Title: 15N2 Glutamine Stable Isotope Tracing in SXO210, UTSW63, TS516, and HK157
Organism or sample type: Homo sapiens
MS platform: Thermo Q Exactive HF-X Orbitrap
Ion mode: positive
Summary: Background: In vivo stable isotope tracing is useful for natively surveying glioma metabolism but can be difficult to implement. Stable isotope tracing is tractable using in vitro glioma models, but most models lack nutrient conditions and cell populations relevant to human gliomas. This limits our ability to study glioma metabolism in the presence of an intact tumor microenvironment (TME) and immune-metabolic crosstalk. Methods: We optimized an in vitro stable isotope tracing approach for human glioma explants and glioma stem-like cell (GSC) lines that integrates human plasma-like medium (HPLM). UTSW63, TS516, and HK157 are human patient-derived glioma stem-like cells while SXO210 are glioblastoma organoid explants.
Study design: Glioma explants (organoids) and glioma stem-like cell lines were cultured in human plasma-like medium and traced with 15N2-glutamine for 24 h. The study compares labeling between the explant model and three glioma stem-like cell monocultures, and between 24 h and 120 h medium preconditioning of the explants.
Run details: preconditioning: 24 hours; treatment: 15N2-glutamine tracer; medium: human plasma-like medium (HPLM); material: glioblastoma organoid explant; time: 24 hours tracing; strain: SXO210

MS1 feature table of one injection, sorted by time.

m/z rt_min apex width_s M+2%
384.917 6.92 1.1e5 5 -
360.957 6.92 1.0e5 5 -
234.917 6.92 8.3e4 8 -
144.065 6.92 7.8e4 13 -
162.107 6.94 7.1e5 9 -
162.120 6.94 6.4e5 7 -
222.004 6.94 4.7e5 46 -
158.012 6.94 1.9e5 55 -
458.345 6.94 1.7e5 12 -
168.945 6.94 1.1e5 7 -
159.112 6.94 9.2e4 9 -
290.883 6.94 8.6e4 21 -
225.240 6.96 6.4e5 7 -
154.005 6.96 5.0e5 48 -
278.954 6.96 3.2e5 14 -
200.022 6.96 2.2e5 27 -
355.068 6.96 2.2e5 9 -
239.094 6.96 2.0e5 47 -
167.048 6.96 1.7e5 17 -
302.915 6.96 1.7e5 9 -
313.142 6.96 1.6e5 35 -
200.893 6.96 1.5e5 15 -
184.094 6.96 1.3e5 8 -
87.044 6.96 1.2e5 43 -
260.905 6.96 1.1e5 37 -
183.061 6.96 1.1e5 14 -
139.017 6.96 1.1e5 31 -
136.940 6.96 9.3e4 10 -
163.109 6.98 5.2e5 10 -
74.097 6.98 4.3e5 7 -
85.028 6.98 2.6e5 6 -
163.968 6.98 2.1e5 10 -
300.468 6.98 1.7e5 10 -
328.160 6.98 1.7e5 30 -
431.084 6.98 1.7e5 24 -
373.097 6.98 1.3e5 12 -
98.975 6.98 1.2e5 15 -
166.051 6.98 1.2e5 18 -
427.910 6.98 9.6e4 12 -
382.043 6.98 9.5e4 17 -
